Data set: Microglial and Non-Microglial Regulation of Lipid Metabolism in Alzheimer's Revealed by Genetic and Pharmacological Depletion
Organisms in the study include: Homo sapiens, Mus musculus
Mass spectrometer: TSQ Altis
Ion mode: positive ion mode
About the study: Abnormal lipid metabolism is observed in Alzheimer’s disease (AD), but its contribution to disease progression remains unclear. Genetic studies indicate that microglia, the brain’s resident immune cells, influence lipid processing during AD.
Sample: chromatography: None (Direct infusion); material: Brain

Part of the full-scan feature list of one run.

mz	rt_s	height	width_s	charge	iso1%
726.9	369	3.7e5	22	-	-
880.1	369	3.6e5	3	-	-
968.0	369	3.2e5	7	-	-
955.6	370	4.2e5	23	-	-
954.2	371	3.9e5	14	-	-
912.0	371	3.6e5	15	-	-
997.2	372	4.2e5	10	-	-
938.3	372	4.2e5	19	1	64
940.1	372	4.2e5	5	-	-
996.2	372	4.2e5	54	-	-
874.8	372	4.1e5	7	-	-
649.2	372	3.9e5	6	-	-
972.9	372	2.8e5	3	-	-
989.6	372	4.3e5	45	-	-
913.1	372	4.3e5	16	-	-
898.1	372	4.2e5	14	-	-
653.7	372	4.0e5	10	-	-
981.0	372	3.7e5	11	-	-
612.1	372	3.4e5	7	-	-
847.1	373	4.4e5	9	-	-
959.2	373	3.8e5	20	-	-
863.9	373	3.8e5	5	-	-
688.9	374	4.4e5	16	-	-
677.3	374	4.2e5	18	-	-
715.6	374	4.1e5	14	-	-
748.6	374	4.0e5	8	-	-
686.7	374	3.8e5	10	-	-
620.1	374	3.7e5	17	-	-
943.1	374	3.6e5	24	-	-
717.9	374	3.5e5	30	-	-
658.7	374	2.9e5	8	-	-
714.7	375	4.4e5	6	-	-
917.5	375	4.4e5	40	-	-
875.9	375	4.1e5	19	-	-
889.1	375	4.0e5	9	-	-
984.5	375	4.0e5	30	-	-
966.8	375	4.0e5	5	-	-
883.8	375	3.8e5	8	-	-
697.7	375	3.7e5	9	-	-
961.0	376	4.3e5	6	-	-
870.1	376	4.2e5	8	-	-
891.8	376	3.7e5	9	-	-
964.3	376	4.4e5	34	-	-
627.5	376	4.2e5	22	-	-
684.3	376	3.8e5	13	-	-
994.2	376	3.6e5	16	-	-
616.6	376	3.5e5	8	-	-
772.8	377	4.4e5	5	-	-
950.9	377	4.3e5	39	-	-
904.8	377	4.3e5	7	-	-
727.3	377	3.9e5	30	-	-
801.8	377	3.6e5	5	-	-
705.0	377	3.6e5	19	-	-
719.5	377	3.6e5	5	-	-
947.2	377	3.3e5	8	-	-
990.7	378	4.3e5	10	-	-
663.0	378	4.2e5	8	-	-
992.8	378	4.2e5	28	-	-
611.8	378	4.0e5	22	-	-
862.9	378	3.9e5	10	-	-
969.6	378	3.5e5	8	-	-
907.9	378	3.5e5	19	-	-
944.9	379	4.3e5	30	-	-
628.5	379	3.8e5	14	-	-
872.9	379	3.4e5	8	-	-
617.0	380	3.6e5	6	-	-
716.8	380	3.5e5	19	-	-
967.9	380	3.5e5	12	-	-
771.9	380	2.8e5	14	-	-
703.3	380	4.4e5	9	-	-
916.2	380	4.4e5	9	-	-
938.2	380	4.1e5	11	-	-
669.7	380	3.9e5	6	-	-
971.2	380	3.9e5	27	-	-
785.8	380	3.7e5	6	-	-
976.7	380	3.6e5	9	-	-
934.9	380	3.5e5	12	-	-
726.5	381	4.4e5	8	-	-
666.9	381	4.2e5	6	-	-
757.0	381	4.1e5	10	-	-
614.6	381	4.0e5	6	-	-
624.2	381	3.7e5	6	-	-
920.9	381	3.6e5	15	-	-
966.8	381	2.4e5	7	-	-
688.3	382	4.4e5	54	-	-
627.4	382	4.4e5	5	-	-
631.7	382	4.2e5	5	-	-
968.6	382	3.9e5	9	-	-
607.6	382	3.5e5	10	-	-
841.9	382	3.1e5	6	-	-
998.3	383	4.4e5	42	-	-
731.4	383	4.3e5	24	-	-
628.0	383	4.1e5	7	-	-
691.7	383	3.7e5	11	-	-
903.3	384	4.4e5	13	-	-
712.3	384	4.4e5	30	-	-
729.2	384	4.1e5	18	-	-
617.5	384	4.1e5	9	-	-
733.0	384	4.1e5	6	-	-
712.8	384	4.2e5	35	-	-
630.6	384	4.2e5	18	-	-
645.6	384	4.2e5	26	-	-
934.1	384	3.4e5	15	-	-
887.5	385	4.1e5	22	-	-
973.7	385	3.4e5	19	-	-
702.0	385	3.3e5	18	-	-
884.1	386	4.4e5	3	1	80
675.9	386	4.4e5	12	-	-
970.8	386	4.0e5	8	-	-
628.6	386	3.7e5	4	-	-
624.8	386	3.7e5	12	-	-
750.8	387	4.4e5	19	-	-
959.7	387	4.1e5	34	-	-
982.6	387	4.0e5	21	-	-
721.5	387	3.7e5	6	-	-
650.0	387	3.6e5	25	-	-
877.0	387	3.4e5	7	-	-
728.7	387	3.1e5	10	-	-
650.4	388	4.0e5	51	-	-
983.2	388	3.7e5	10	-	-
879.8	388	3.3e5	6	-	-
745.5	388	4.3e5	19	-	-
883.1	388	4.3e5	9	-	-
939.1	388	3.5e5	10	-	-
994.0	388	3.5e5	11	-	-
644.3	389	4.2e5	38	-	-
749.7	389	3.8e5	5	-	-
635.6	389	3.8e5	9	-	-
862.9	390	4.3e5	10	-	-
956.1	390	3.9e5	11	-	-
996.7	390	3.6e5	31	-	-
607.5	390	3.3e5	5	-	-
866.1	391	4.2e5	8	1	80
984.3	391	4.1e5	9	-	-
979.6	391	3.7e5	16	-	-
847.1	392	4.3e5	11	-	-
989.1	392	4.0e5	39	-	-
975.7	392	3.8e5	30	-	-
995.1	392	3.8e5	16	-	-
686.1	392	3.7e5	17	-	-
958.3	392	4.4e5	14	-	-
726.4	392	4.4e5	11	-	-
980.2	392	4.1e5	18	-	-
719.6	392	4.0e5	21	-	-
964.2	392	4.0e5	9	-	-
885.8	392	3.8e5	5	-	-
727.8	392	3.7e5	34	-	-
916.8	392	3.5e5	7	-	-
943.1	392	3.3e5	4	-	-
826.8	392	2.7e5	4	-	-
671.3	393	4.1e5	18	-	-
933.6	393	3.9e5	9	-	-
717.0	393	3.8e5	18	-	-
987.9	393	3.8e5	18	-	-
985.6	393	3.2e5	7	-	-
643.7	394	4.2e5	20	-	-
986.4	394	3.7e5	6	-	-
714.3	395	4.2e5	71	-	-
723.0	395	4.0e5	10	-	-
923.1	395	3.9e5	14	-	-
956.8	395	3.5e5	7	-	-
916.3	396	4.3e5	15	-	-
883.9	396	4.2e5	9	-	-
709.6	396	4.1e5	11	-	-
625.6	396	3.7e5	8	-	-
970.7	396	3.7e5	5	-	-
662.1	396	3.3e5	6	-	-
965.0	396	3.7e5	8	-	-
708.8	396	3.6e5	6	-	-
727.0	396	3.0e5	19	-	-
888.1	397	4.1e5	23	-	-
677.6	397	3.4e5	14	-	-
875.8	397	3.3e5	7	-	-
908.8	398	4.2e5	6	-	-
749.9	398	4.1e5	7	-	-
919.3	398	3.9e5	22	-	-
887.1	398	3.9e5	35	-	-
936.8	398	3.8e5	6	-	-
933.2	399	4.2e5	67	-	-
964.6	399	4.1e5	18	-	-
924.0	399	3.7e5	22	-	-
702.7	399	3.6e5	20	-	-
684.1	399	3.5e5	19	-	-
611.9	399	3.2e5	6	-	-
994.5	400	4.3e5	19	-	-
642.8	400	4.1e5	8	-	-
633.5	400	3.9e5	10	-	-
718.8	400	3.4e5	12	-	-
988.8	400	4.0e5	10	-	-
660.0	400	3.7e5	10	-	-
730.9	401	4.2e5	9	-	-
984.7	401	4.1e5	14	-	-
966.6	402	4.2e5	17	-	-
893.9	402	4.1e5	4	-	-
949.9	402	3.6e5	14	-	-
891.6	403	4.4e5	7	-	-
861.2	403	4.1e5	7	-	-
954.0	403	4.0e5	30	-	-
987.8	403	2.5e5	11	-	-
983.4	404	3.8e5	22	-	-
